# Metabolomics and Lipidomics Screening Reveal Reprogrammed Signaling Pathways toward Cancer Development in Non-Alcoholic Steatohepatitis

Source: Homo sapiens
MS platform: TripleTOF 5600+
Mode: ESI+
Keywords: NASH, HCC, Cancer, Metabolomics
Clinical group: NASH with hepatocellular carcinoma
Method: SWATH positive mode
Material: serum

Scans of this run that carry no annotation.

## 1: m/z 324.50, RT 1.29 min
mass:
80.9471; 82.9446; 90.9764; 96.9214; 98.9178; 104.1067; 120.0020; 134.0195; 138.9054; 140.9023; 148.9328; 150.0136; 158.9636; 164.9214; 177.0592; 191.0422; 191.0763; 196.8646; 198.8615; 200.0406; 206.8945; 208.8909; 210.8887; 216.9227; 218.9198; 221.0194; 222.8719; 226.9528; 232.8960; 254.8248; 256.8215; 258.8185; 266.8507; 280.0932; 281.0944; 301.1428
INTENSITY:
100; 37; 32; 15; 7; 4; 4; 5; 7; 6; 6; 7; 13; 7; 10; 10; 25; 12; 14; 19; 35; 28; 4; 82; 39; 30; 7; 14; 10; 8; 11; 5; 4; 62; 9; 22

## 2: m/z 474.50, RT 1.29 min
mass:
80.9475; 90.9771; 96.9218; 158.9645; 191.0762; 196.8656; 198.8628; 206.8946; 208.8913; 216.9232; 217.9266; 218.9208; 222.8708; 226.9528; 232.8986; 234.8947; 254.8248; 256.8210; 258.8189; 264.8529; 266.8516; 332.8399; 334.8365; 342.8703; 344.8679; 352.8978; 382.7680; 384.7612; 390.8015; 392.7975; 394.7901; 400.8270; 402.8246; 410.8575; 412.8530; 467.1064
INTENSITY:
20; 25; 8; 25; 7; 9; 12; 28; 22; 100; 6; 42; 6; 53; 15; 8; 12; 18; 8; 14; 16; 7; 8; 11; 8; 12; 8; 6; 10; 11; 6; 12; 12; 9; 7; 11

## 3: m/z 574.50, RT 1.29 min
mass:
80.9478; 90.9766; 158.9654; 198.8627; 206.8951; 208.8918; 216.9239; 218.9206; 226.9535; 232.8982; 254.8259; 256.8206; 258.8208; 264.8542; 266.8514; 332.8415; 334.8383; 342.8704; 352.9006; 380.7707; 382.7691; 384.7633; 390.8007; 392.7980; 394.7945; 400.8302; 402.8263; 440.7277; 448.7564; 450.7580; 452.7529; 458.7864; 460.7860; 508.7161; 510.7112; 518.7462
INTENSITY:
11; 9; 21; 12; 28; 19; 100; 36; 57; 19; 16; 21; 11; 18; 18; 8; 8; 8; 8; 9; 16; 9; 19; 23; 11; 15; 14; 11; 8; 13; 9; 10; 14; 8; 8; 10

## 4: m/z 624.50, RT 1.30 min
mass:
80.9469; 158.9642; 206.8938; 208.8918; 216.9229; 218.9204; 226.9527; 232.8981; 242.9272; 254.8229; 256.8209; 258.8184; 264.8522; 266.8498; 342.8717; 352.8982; 380.7711; 382.7661; 384.7636; 390.7999; 392.7982; 394.7942; 400.8284; 402.8260; 410.8578; 412.8553; 420.8859; 442.7234; 498.6840; 500.6807; 508.7132; 510.7133; 518.7434; 520.7377; 576.7009; 578.6973
INTENSITY:
10; 23; 20; 15; 100; 38; 75; 28; 9; 18; 24; 11; 17; 15; 11; 14; 14; 16; 12; 13; 21; 11; 16; 17; 18; 12; 10; 10; 11; 11; 15; 15; 15; 11; 10; 10

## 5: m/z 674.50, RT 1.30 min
mass:
158.9648; 206.8944; 208.8930; 216.9237; 218.9213; 226.9532; 232.8983; 234.8950; 254.8249; 256.8216; 264.8535; 266.8512; 342.8712; 352.8994; 382.7677; 390.8020; 392.7966; 394.7951; 400.8293; 402.8260; 410.8587; 412.8582; 420.8870; 516.7487; 518.7446; 526.7793; 528.7712; 536.8046; 538.8005; 566.6729; 586.7294; 652.7191; 654.7216; 656.7169; 664.7490; 672.7738
INTENSITY:
18; 18; 11; 100; 34; 69; 24; 10; 10; 12; 14; 13; 12; 12; 11; 17; 21; 11; 24; 24; 21; 16; 13; 9; 13; 14; 16; 10; 12; 9; 11; 10; 15; 12; 16; 10

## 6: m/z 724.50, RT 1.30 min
mass:
158.9648; 206.8940; 216.9232; 218.9206; 226.9528; 232.8983; 266.8506; 342.8702; 382.7685; 390.8000; 392.7961; 394.7973; 400.8279; 402.8259; 410.8580; 460.7830; 508.7112; 518.7418; 528.7693; 576.6991; 578.6972; 584.7336; 586.7305; 588.7280; 594.7619; 596.7570; 644.6866; 700.6343; 702.6541; 704.6447; 706.6431; 710.6755; 712.6790; 714.6796; 720.7051; 722.7066
INTENSITY:
18; 16; 100; 34; 74; 21; 14; 13; 16; 22; 25; 14; 22; 25; 15; 17; 15; 17; 15; 20; 16; 15; 22; 17; 18; 18; 13; 13; 21; 19; 13; 15; 25; 20; 20; 28

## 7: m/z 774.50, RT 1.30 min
mass:
158.9648; 216.9234; 218.9205; 226.9531; 232.8980; 382.7679; 390.7997; 392.7954; 400.8300; 402.8272; 450.7564; 508.7143; 510.7099; 518.7430; 528.7724; 576.6956; 578.6943; 586.7338; 636.6543; 642.6902; 644.6841; 646.6853; 652.7169; 654.7180; 656.7147; 712.6782; 752.5776; 754.5654; 758.5916; 760.6069; 762.6091; 764.6070; 766.5906; 768.6224; 770.6392; 772.6324
INTENSITY:
21; 100; 33; 91; 24; 26; 26; 37; 29; 25; 17; 22; 24; 26; 21; 20; 18; 19; 20; 19; 27; 20; 22; 23; 19; 18; 25; 22; 20; 38; 34; 24; 17; 28; 40; 41

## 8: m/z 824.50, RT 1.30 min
mass:
216.9234; 218.9201; 226.9529; 232.8976; 382.7671; 392.7978; 508.7112; 566.6680; 576.7010; 634.6586; 684.5826; 692.6155; 694.6161; 702.6479; 704.6422; 712.6763; 714.6735; 752.5807; 760.6036; 762.6016; 764.6060; 772.6290; 780.6639; 800.5090; 800.6995; 802.5030; 804.4976; 806.5207; 808.5435; 810.5371; 812.5333; 814.5200; 816.5535; 818.5683; 820.5676; 822.5652
INTENSITY:
97; 30; 100; 29; 26; 27; 22; 23; 23; 25; 26; 23; 24; 29; 25; 29; 22; 25; 29; 27; 23; 25; 23; 37; 23; 38; 26; 29; 50; 48; 47; 36; 30; 40; 51; 47

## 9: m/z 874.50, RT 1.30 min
mass:
158.9630; 216.9228; 218.9202; 226.9521; 232.8965; 760.6068; 762.5999; 790.4767; 792.4724; 798.5038; 800.5038; 802.4891; 804.4896; 808.5256; 810.5349; 812.5305; 814.5019; 816.5040; 818.5533; 820.5654; 822.5496; 830.6002; 850.6304; 852.6303; 854.6151; 856.6349; 857.5735; 858.6616; 860.5641; 860.6642; 862.6357; 864.5838; 865.5926; 867.5998; 871.5918; 872.6201
INTENSITY:
24; 92; 35; 100; 30; 28; 21; 20; 22; 29; 35; 32; 25; 32; 30; 29; 29; 22; 22; 26; 21; 21; 29; 41; 32; 30; 26; 42; 22; 25; 30; 31; 20; 22; 23; 22

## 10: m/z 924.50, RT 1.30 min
mass:
158.9648; 216.9231; 218.9204; 226.9524; 232.8977; 774.6320; 782.6613; 790.4676; 792.4693; 794.4620; 798.4997; 800.4959; 802.5044; 804.4922; 806.4789; 808.5347; 810.5312; 812.5252; 814.5192; 900.5770; 901.5740; 902.5648; 903.5628; 904.5696; 905.5788; 906.5921; 908.6071; 909.5985; 910.5992; 912.5915; 914.5798; 916.6290; 918.6034; 920.5948; 921.5723; 922.5880
INTENSITY:
25; 81; 33; 100; 24; 19; 19; 27; 25; 20; 23; 35; 39; 27; 22; 35; 38; 37; 24; 30; 21; 35; 20; 45; 20; 46; 53; 21; 33; 25; 48; 32; 44; 29; 23; 37

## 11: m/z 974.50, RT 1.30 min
mass:
216.9228; 218.9199; 226.9520; 232.8964; 702.6519; 790.4772; 792.4743; 800.4988; 818.5616; 820.5576; 822.5578; 826.5552; 828.5851; 830.5946; 840.6271; 952.5117; 953.5573; 954.5358; 955.5688; 956.5394; 957.5371; 958.5383; 959.5091; 960.5366; 961.5347; 962.5478; 963.5480; 964.5712; 965.5444; 966.5673; 967.5228; 968.5519; 969.5481; 970.5395; 971.5450; 972.5828
INTENSITY:
74; 24; 100; 24; 21; 24; 24; 22; 23; 23; 23; 22; 27; 26; 23; 56; 28; 49; 30; 55; 25; 47; 24; 39; 30; 48; 23; 61; 26; 59; 25; 49; 27; 37; 23; 28

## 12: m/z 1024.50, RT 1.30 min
mass:
158.9655; 216.9240; 218.9198; 226.9529; 232.8981; 800.5080; 808.5269; 810.5338; 812.5377; 818.5698; 820.5523; 822.5623; 1000.5617; 1001.5447; 1002.4945; 1003.5257; 1004.5179; 1005.5681; 1006.4861; 1007.5359; 1008.4860; 1009.5206; 1010.4913; 1011.5400; 1012.5000; 1014.4945; 1015.5032; 1016.4902; 1017.5188; 1018.4871; 1019.5104; 1020.5156; 1021.4866; 1022.5327
INTENSITY:
19; 74; 22; 100; 28; 21; 23; 23; 26; 23; 29; 21; 27; 36; 58; 29; 62; 24; 57; 29; 53; 28; 47; 29; 67; 68; 33; 61; 44; 39; 34; 52; 30; 49

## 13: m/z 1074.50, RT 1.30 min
mass:
216.9231; 226.9516; 232.8978; 798.5081; 800.4965; 802.4949; 804.5034; 810.5317; 812.5262; 820.5548; 1051.4813; 1052.4806; 1053.4893; 1054.3793; 1054.4650; 1055.4750; 1056.4299; 1057.4961; 1058.4681; 1059.4875; 1060.4167; 1060.5029; 1061.4980; 1062.4551; 1063.4768; 1064.4299; 1065.4930; 1066.4491; 1068.4523; 1069.4956; 1070.4670; 1071.4998; 1072.4379
INTENSITY:
65; 100; 24; 25; 41; 36; 24; 25; 25; 25; 33; 42; 38; 29; 38; 44; 68; 50; 55; 42; 43; 34; 43; 63; 41; 70; 32; 58; 69; 27; 75; 32; 67

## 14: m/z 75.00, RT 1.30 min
mass:
50.0154; 51.0233; 53.0020; 53.0190; 53.0399; 54.0180; 55.0515; 56.0477; 57.0585; 59.0490; 64.0123; 65.0394; 67.0205; 67.0569; 69.0430; 70.0657; 72.0791; 73.0628
INTENSITY:
6; 7; 18; 4; 14; 2; 19; 20; 9; 100; 29; 2; 9; 6; 13; 19; 36; 2

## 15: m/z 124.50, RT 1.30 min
mass:
56.0490; 57.0553; 58.0639; 59.0481; 62.9797; 64.0150; 66.0257; 67.0392; 68.0460; 68.9810; 70.0641; 71.0662; 72.0802; 73.0641; 73.0780; 77.0376; 80.9465; 81.0298; 82.0588; 82.9438; 84.0444; 84.0796; 85.0801; 87.0075; 90.9741; 91.0558; 93.0420; 93.0579; 96.9206; 103.0478; 104.1071; 110.0047; 110.0686; 116.0687; 118.0899
INTENSITY:
5; 1; 2; 4; 1; 17; 1; 1; 1; 2; 12; 1; 10; 1; 1; 1; 100; 1; 2; 33; 5; 22; 1; 1; 25; 1; 2; 1; 2; 2; 2; 2; 1; 3; 1

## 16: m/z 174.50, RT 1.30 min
mass:
56.0494; 70.0652; 80.9465; 82.0523; 82.9437; 83.0570; 84.0800; 90.9750; 93.0446; 95.0611; 96.9193; 98.9189; 110.0099; 110.0700; 111.0806; 120.0012; 130.0850; 133.0393; 134.0167; 138.0500; 138.9062; 139.0811; 140.9005; 141.0759; 148.9329; 151.0435; 151.0715; 152.0285; 155.0765; 156.0739; 157.0802; 158.0906; 158.9637; 164.9188; 169.0925; 171.0963
INTENSITY:
4; 10; 100; 4; 49; 5; 10; 52; 6; 3; 6; 2; 2; 28; 3; 4; 7; 3; 2; 3; 5; 5; 5; 3; 3; 4; 2; 3; 4; 13; 7; 2; 3; 2; 4; 5

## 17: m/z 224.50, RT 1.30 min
mass:
80.9483; 82.9455; 90.9773; 96.9224; 98.9202; 106.9526; 112.8959; 120.0049; 134.0200; 138.9068; 140.9041; 143.0323; 148.9360; 150.0152; 150.9332; 152.0701; 158.9654; 159.0531; 164.9230; 169.9864; 177.0290; 177.0616; 191.0427; 191.0772; 200.0416; 202.0695; 203.0542; 205.0890; 205.1598; 216.0126; 216.9264; 218.0892; 219.0292; 219.0853; 220.0858; 221.0224
INTENSITY:
100; 36; 59; 15; 7; 4; 2; 4; 3; 3; 2; 5; 5; 6; 2; 2; 24; 4; 4; 2; 2; 8; 7; 4; 6; 5; 20; 2; 4; 2; 3; 3; 2; 12; 2; 2

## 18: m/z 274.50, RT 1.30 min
mass:
80.9478; 82.9453; 86.0969; 90.9770; 96.9221; 98.9195; 104.1081; 120.0048; 134.0193; 138.9080; 140.9050; 148.9367; 149.0248; 150.0164; 158.9653; 164.9233; 177.0628; 191.0415; 191.0779; 196.8672; 198.8636; 200.0411; 203.0555; 206.8952; 208.8921; 216.9237; 218.0937; 218.9210; 219.0835; 221.0195; 222.0239; 222.8699; 226.9533; 232.9001; 236.9923; 258.1113
INTENSITY:
89; 45; 11; 41; 16; 6; 26; 5; 10; 14; 9; 5; 11; 12; 22; 9; 6; 16; 9; 9; 5; 16; 3; 24; 18; 40; 4; 18; 11; 100; 7; 4; 17; 5; 8; 4

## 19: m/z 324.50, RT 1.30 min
mass:
80.9478; 82.9451; 90.9770; 96.9220; 98.9199; 104.1082; 134.0195; 138.9057; 140.9038; 148.9347; 150.0130; 158.9645; 164.9193; 177.0613; 191.0417; 191.0736; 196.8663; 198.8628; 198.9747; 200.0403; 200.8613; 206.8953; 208.8922; 210.8885; 216.9241; 218.9213; 221.0193; 222.0233; 222.8719; 226.9539; 232.8983; 254.8261; 256.8218; 280.0936; 281.0972; 301.1442
INTENSITY:
79; 29; 22; 14; 5; 11; 6; 6; 5; 5; 6; 9; 5; 5; 24; 14; 13; 12; 7; 14; 5; 30; 20; 4; 61; 28; 70; 5; 4; 10; 8; 6; 9; 100; 15; 14

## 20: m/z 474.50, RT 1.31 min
mass:
80.9476; 82.9447; 90.9766; 96.9219; 158.9643; 191.0413; 196.8655; 198.8619; 206.8944; 208.8914; 216.9228; 217.9250; 218.9203; 222.8707; 226.9519; 232.8980; 254.8240; 256.8218; 258.8184; 264.8536; 266.8501; 280.0935; 332.8397; 334.8362; 342.8708; 344.8673; 352.9001; 382.7668; 384.7656; 390.7990; 392.7961; 394.7895; 400.8289; 402.8257; 410.8552; 467.1023
INTENSITY:
21; 11; 15; 10; 23; 14; 11; 14; 32; 22; 100; 7; 43; 7; 48; 18; 12; 27; 11; 14; 16; 13; 9; 9; 12; 8; 11; 9; 7; 9; 14; 8; 12; 13; 9; 12

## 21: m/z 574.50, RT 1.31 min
mass:
80.9475; 90.9767; 158.9644; 191.0407; 196.8647; 198.8623; 206.8944; 208.8913; 216.9227; 218.9201; 226.9513; 232.8966; 254.8242; 256.8211; 258.8188; 264.8525; 266.8509; 324.8084; 380.7708; 382.7670; 384.7636; 390.7986; 392.7944; 394.7931; 400.8262; 402.8237; 440.7255; 442.7222; 448.7568; 450.7535; 452.7528; 458.7849; 460.7800; 508.7116; 510.7094; 518.7376
INTENSITY:
12; 9; 17; 12; 9; 16; 32; 22; 100; 34; 48; 17; 19; 26; 16; 20; 20; 9; 12; 19; 12; 18; 23; 12; 14; 12; 10; 9; 9; 13; 10; 11; 12; 11; 8; 11

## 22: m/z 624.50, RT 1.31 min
mass:
80.9478; 158.9649; 191.0421; 198.8629; 206.8947; 208.8910; 216.9233; 218.9208; 226.9528; 232.8984; 254.8262; 256.8219; 258.8192; 264.8536; 266.8517; 352.8994; 372.7411; 380.7727; 382.7674; 384.7664; 390.8019; 392.7991; 394.7947; 400.8297; 402.8263; 410.8560; 412.8538; 440.7269; 450.7554; 498.6864; 500.6862; 508.7143; 510.7133; 518.7452; 566.6683; 576.7013
INTENSITY:
12; 20; 14; 12; 26; 17; 100; 34; 69; 31; 24; 30; 17; 18; 20; 12; 11; 13; 21; 14; 17; 24; 12; 17; 16; 15; 11; 12; 13; 15; 13; 19; 16; 16; 12; 14

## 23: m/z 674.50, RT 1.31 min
mass:
158.9647; 206.8936; 208.8911; 216.9235; 218.9208; 226.9533; 232.8984; 234.8967; 254.8241; 256.8212; 264.8537; 266.8502; 342.8703; 382.7658; 390.8010; 392.7983; 394.7925; 400.8307; 402.8268; 410.8575; 412.8563; 440.7264; 458.7885; 518.7443; 526.7756; 528.7723; 536.8015; 538.8037; 566.6706; 568.6675; 586.7314; 652.7245; 654.7214; 656.7150; 662.7505; 664.7470
INTENSITY:
16; 19; 12; 100; 31; 65; 22; 10; 13; 14; 13; 14; 12; 14; 16; 19; 10; 22; 24; 19; 14; 10; 10; 13; 12; 16; 10; 11; 12; 10; 10; 10; 17; 10; 11; 14

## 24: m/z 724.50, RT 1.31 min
mass:
158.9645; 206.8941; 216.9231; 218.9201; 226.9523; 232.8979; 256.8232; 266.8505; 382.7687; 390.7989; 392.7963; 394.7937; 400.8292; 402.8245; 410.8598; 450.7536; 460.7858; 518.7438; 528.7751; 576.7030; 578.6972; 584.7324; 586.7328; 588.7278; 594.7632; 596.7565; 654.7184; 702.6503; 704.6463; 706.6382; 710.6741; 712.6791; 714.6756; 716.6592; 720.7044; 722.7039
INTENSITY:
17; 19; 100; 36; 67; 29; 16; 18; 18; 21; 31; 14; 24; 23; 14; 17; 16; 17; 14; 22; 18; 15; 24; 19; 16; 18; 13; 20; 24; 16; 14; 29; 24; 17; 18; 23

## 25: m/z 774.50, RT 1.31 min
mass:
158.9650; 216.9237; 218.9210; 226.9536; 232.8983; 382.7692; 390.8006; 392.7967; 400.8293; 402.8259; 500.6805; 508.7177; 510.7114; 518.7445; 528.7726; 576.7009; 586.7272; 634.6597; 636.6531; 644.6902; 646.6871; 654.7172; 656.7106; 702.6496; 704.6443; 712.6786; 752.5733; 754.5707; 758.5967; 760.6068; 762.6099; 764.6049; 766.5917; 768.6285; 770.6371; 772.6349
INTENSITY:
18; 100; 30; 70; 28; 21; 20; 33; 24; 23; 18; 22; 19; 27; 20; 19; 17; 23; 24; 32; 27; 26; 21; 20; 17; 17; 29; 24; 24; 38; 41; 33; 21; 20; 47; 44

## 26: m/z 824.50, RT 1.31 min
mass:
216.9221; 218.9188; 226.9517; 232.8967; 382.7646; 392.7931; 500.6772; 508.7086; 566.6688; 568.6667; 576.6974; 626.6282; 634.6534; 684.5825; 692.6163; 694.6175; 696.6143; 702.6418; 704.6395; 750.5723; 752.5764; 760.5981; 762.6011; 772.6248; 800.4937; 802.4955; 804.4904; 806.5013; 808.5405; 810.5344; 812.5281; 814.5226; 816.5311; 818.5663; 820.5612; 822.5554
INTENSITY:
100; 30; 80; 26; 23; 25; 23; 26; 24; 25; 24; 23; 23; 25; 23; 30; 22; 24; 27; 23; 30; 24; 29; 22; 36; 50; 28; 38; 43; 58; 51; 43; 44; 47; 59; 40

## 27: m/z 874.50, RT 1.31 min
mass:
158.9651; 216.9233; 218.9206; 226.9529; 232.8991; 760.6116; 762.6034; 764.6042; 782.4442; 790.4757; 792.4719; 794.4680; 796.4701; 798.5035; 800.5065; 802.4963; 804.4954; 806.4868; 808.5378; 810.5293; 812.5292; 814.5226; 818.5589; 820.5598; 822.5568; 850.6353; 852.6085; 854.5602; 856.5586; 858.5748; 864.5877; 865.5837; 866.5887; 867.5750; 869.5817; 872.5779
INTENSITY:
22; 100; 33; 98; 27; 30; 28; 22; 21; 29; 38; 25; 27; 34; 44; 43; 29; 25; 43; 47; 35; 27; 42; 39; 27; 31; 35; 34; 30; 26; 25; 26; 36; 23; 23; 22

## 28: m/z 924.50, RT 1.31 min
mass:
216.9228; 218.9198; 226.9512; 232.8960; 788.4552; 790.4656; 792.4673; 794.4606; 796.4611; 798.5032; 800.5005; 802.5009; 804.5008; 806.4937; 808.5325; 810.5284; 812.5266; 814.5121; 900.5789; 901.5613; 902.5649; 903.5609; 904.5652; 905.5727; 906.6063; 907.5921; 908.5974; 910.5986; 912.5740; 913.5613; 914.5565; 916.6172; 917.5382; 918.6163; 920.5894; 921.5363
INTENSITY:
100; 37; 91; 36; 31; 35; 39; 29; 33; 37; 60; 50; 43; 46; 42; 51; 52; 39; 36; 33; 50; 27; 62; 36; 76; 28; 58; 61; 51; 34; 43; 38; 28; 29; 41; 29

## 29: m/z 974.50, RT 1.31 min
mass:
216.9241; 218.9224; 226.9531; 232.8998; 780.4435; 782.4463; 790.4747; 792.4736; 794.4669; 796.4542; 818.5453; 820.5533; 822.5499; 826.5389; 828.5789; 830.5861; 836.5758; 952.5350; 953.5372; 954.5374; 955.5244; 956.5391; 957.5316; 958.5364; 959.5485; 960.5299; 961.5573; 962.5375; 963.5364; 964.5527; 965.5370; 966.5638; 968.5629; 970.5294; 971.5443; 972.5518
INTENSITY:
96; 32; 100; 33; 37; 39; 37; 39; 29; 28; 30; 36; 33; 44; 36; 39; 28; 69; 40; 96; 45; 83; 40; 78; 48; 70; 32; 74; 31; 81; 39; 73; 64; 59; 28; 70

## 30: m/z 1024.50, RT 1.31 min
mass:
216.9232; 218.9212; 226.9520; 232.8957; 242.9257; 782.4410; 798.4993; 800.4909; 802.4981; 808.5267; 810.5247; 812.5300; 816.5223; 820.5598; 1001.5162; 1002.4785; 1004.4644; 1005.5049; 1006.4660; 1007.4858; 1008.4685; 1009.4884; 1010.4941; 1011.4906; 1012.4917; 1013.4986; 1014.5013; 1015.5004; 1016.5014; 1017.5030; 1018.5031; 1019.5057; 1020.4827; 1021.4915; 1022.5100; 1024.5098
INTENSITY:
77; 27; 100; 33; 23; 26; 28; 24; 25; 38; 32; 29; 27; 25; 27; 56; 68; 27; 68; 37; 67; 30; 44; 36; 77; 36; 61; 45; 75; 38; 57; 36; 59; 23; 65; 79

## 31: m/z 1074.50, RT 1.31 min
mass:
216.9225; 226.9510; 232.8958; 790.4706; 792.4769; 798.4879; 800.4908; 802.4912; 804.4936; 808.5352; 810.5289; 812.5131; 1050.4940; 1051.4771; 1052.3943; 1052.5125; 1053.4774; 1054.3860; 1055.4962; 1056.4006; 1056.5089; 1057.5035; 1058.4760; 1059.4629; 1060.4305; 1061.4724; 1062.4446; 1063.4771; 1064.4481; 1065.4817; 1066.4290; 1067.4456; 1068.4630; 1069.4268; 1070.4531; 1072.4473
INTENSITY:
72; 95; 30; 30; 29; 31; 58; 39; 30; 38; 37; 31; 29; 39; 48; 33; 49; 50; 49; 48; 40; 49; 97; 60; 84; 51; 95; 54; 92; 39; 98; 41; 97; 33; 63; 100

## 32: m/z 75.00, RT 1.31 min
mass:
51.0246; 53.0009; 53.0168; 56.0530; 57.0549; 58.0631; 59.0480; 60.0523; 61.0325; 64.0126; 65.0400; 66.0339; 67.0226; 70.0647; 71.0714; 72.0800
INTENSITY:
6; 15; 6; 40; 9; 6; 100; 3; 10; 13; 13; 3; 15; 34; 7; 99

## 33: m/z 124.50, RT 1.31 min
mass:
56.0477; 57.0554; 58.0630; 59.0477; 60.0796; 62.9833; 64.0144; 65.0384; 66.0430; 67.0542; 68.9803; 70.0632; 71.0662; 72.0790; 77.0373; 80.9464; 82.9430; 83.0486; 84.0443; 84.0791; 85.0450; 85.0851; 90.9759; 93.0307; 99.0377; 103.0503; 104.1054; 109.0726; 110.0055; 110.0689; 115.0746; 116.0679; 120.0027; 121.0243
INTENSITY:
5; 2; 3; 3; 5; 2; 18; 2; 1; 2; 2; 14; 1; 12; 2; 100; 32; 1; 5; 20; 1; 1; 26; 1; 1; 1; 9; 3; 1; 1; 2; 2; 2; 1

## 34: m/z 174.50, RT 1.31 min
mass:
60.0555; 70.0657; 80.9480; 82.0543; 82.9452; 83.0594; 84.0816; 90.9773; 93.0430; 95.0623; 96.9219; 98.9193; 110.0723; 111.0753; 116.0706; 120.0042; 130.0910; 134.0206; 137.0691; 138.0517; 138.9084; 139.0903; 140.9045; 149.0260; 151.0502; 152.0324; 155.0790; 156.0771; 157.0865; 158.0926; 158.9657; 162.0718; 169.0596; 169.0927; 170.0927; 171.1003
INTENSITY:
5; 27; 100; 4; 48; 6; 10; 47; 6; 4; 10; 3; 27; 4; 10; 3; 12; 3; 4; 7; 7; 4; 6; 3; 9; 5; 3; 16; 7; 4; 4; 3; 6; 4; 7; 7

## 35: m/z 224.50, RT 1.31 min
mass:
80.9478; 82.9453; 90.9768; 96.9224; 98.9192; 106.9515; 112.8954; 120.0030; 134.0191; 138.9068; 140.9040; 143.0320; 148.9350; 149.0239; 150.0122; 157.0938; 158.9649; 159.0520; 164.9229; 169.9861; 177.0618; 181.0501; 191.0414; 191.0763; 200.0411; 202.0674; 203.0532; 204.0575; 205.1580; 216.9233; 218.0873; 219.0291; 219.0835; 220.0855; 220.1795; 221.0186
INTENSITY:
100; 42; 58; 18; 9; 4; 2; 5; 3; 4; 3; 3; 5; 2; 5; 2; 17; 5; 4; 3; 10; 2; 13; 5; 3; 10; 46; 4; 5; 2; 4; 4; 18; 3; 2; 3

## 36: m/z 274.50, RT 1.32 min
mass:
80.9471; 82.9444; 86.0965; 90.9760; 96.9211; 98.9183; 104.1069; 120.0023; 134.0198; 138.9057; 140.9031; 148.9351; 149.0242; 150.0139; 158.9642; 164.9198; 177.0615; 191.0406; 191.0745; 196.8644; 198.8615; 200.0421; 203.0524; 206.8940; 208.8902; 210.8898; 216.9218; 218.9200; 219.0829; 221.0188; 222.0217; 222.8685; 226.9531; 232.8958; 236.9925; 258.1068
INTENSITY:
100; 29; 5; 19; 12; 4; 21; 3; 6; 8; 6; 3; 4; 4; 11; 4; 3; 8; 2; 6; 7; 6; 3; 17; 12; 2; 26; 11; 9; 65; 11; 3; 10; 3; 8; 4

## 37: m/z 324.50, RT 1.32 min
mass:
80.9466; 82.9440; 90.9757; 96.9204; 98.9176; 104.1064; 134.0165; 138.9048; 150.0117; 158.9621; 191.0394; 191.0729; 196.8633; 198.8606; 198.9739; 200.0396; 200.8568; 203.0509; 206.8925; 208.8886; 216.9207; 218.9182; 219.0806; 221.0180; 222.0206; 222.8673; 226.9494; 232.8958; 254.8232; 256.8195; 258.8142; 280.0903; 281.0939; 282.0943; 301.1389; 302.0713
INTENSITY:
73; 25; 20; 13; 6; 16; 6; 6; 6; 7; 30; 7; 12; 10; 10; 12; 5; 7; 25; 16; 48; 23; 5; 82; 11; 6; 7; 6; 7; 10; 5; 100; 19; 6; 12; 5

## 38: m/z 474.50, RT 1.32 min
mass:
80.9479; 82.9450; 90.9769; 96.9218; 158.9651; 191.0421; 196.8662; 198.8630; 206.8953; 208.8919; 216.9232; 218.9205; 222.8699; 226.9532; 232.8975; 234.8937; 254.8248; 256.8226; 258.8194; 264.8538; 266.8513; 280.0951; 324.8077; 334.8390; 342.8719; 344.8657; 352.9000; 382.7675; 384.7662; 390.8002; 392.7961; 400.8304; 402.8252; 410.8598; 467.1051; 468.1045
INTENSITY:
22; 12; 15; 11; 21; 20; 17; 18; 36; 24; 100; 41; 8; 40; 20; 7; 15; 31; 11; 12; 18; 19; 7; 8; 9; 7; 9; 10; 8; 11; 12; 11; 12; 7; 12; 7

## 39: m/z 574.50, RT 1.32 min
mass:
80.9467; 158.9641; 191.0411; 196.8646; 198.8618; 206.8941; 208.8914; 216.9229; 218.9199; 226.9520; 232.8968; 254.8236; 256.8214; 258.8184; 264.8530; 266.8503; 280.0918; 324.8101; 334.8368; 380.7707; 382.7676; 384.7663; 390.7995; 392.7972; 394.7949; 400.8279; 402.8256; 440.7267; 442.7242; 448.7600; 450.7577; 452.7538; 458.7886; 460.7846; 508.7130; 518.7438
INTENSITY:
13; 17; 17; 17; 15; 35; 24; 100; 35; 41; 17; 25; 30; 17; 20; 21; 10; 10; 10; 13; 20; 13; 19; 23; 11; 15; 14; 14; 12; 11; 15; 11; 12; 15; 12; 10

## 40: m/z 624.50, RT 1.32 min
mass:
158.9634; 191.0404; 198.8612; 206.8927; 208.8895; 216.9226; 218.9199; 226.9524; 232.8970; 234.8951; 254.8233; 256.8203; 258.8178; 264.8521; 266.8501; 372.7369; 380.7699; 382.7684; 384.7635; 390.8001; 392.7956; 394.7945; 400.8289; 402.8256; 410.8562; 430.6990; 432.6943; 440.7269; 442.7210; 498.6842; 500.6817; 506.7143; 508.7137; 510.7110; 518.7401; 568.6719
INTENSITY:
18; 19; 13; 26; 18; 100; 32; 63; 28; 12; 28; 32; 17; 19; 22; 14; 12; 26; 18; 21; 21; 12; 17; 15; 11; 11; 11; 14; 12; 15; 15; 12; 20; 16; 14; 12
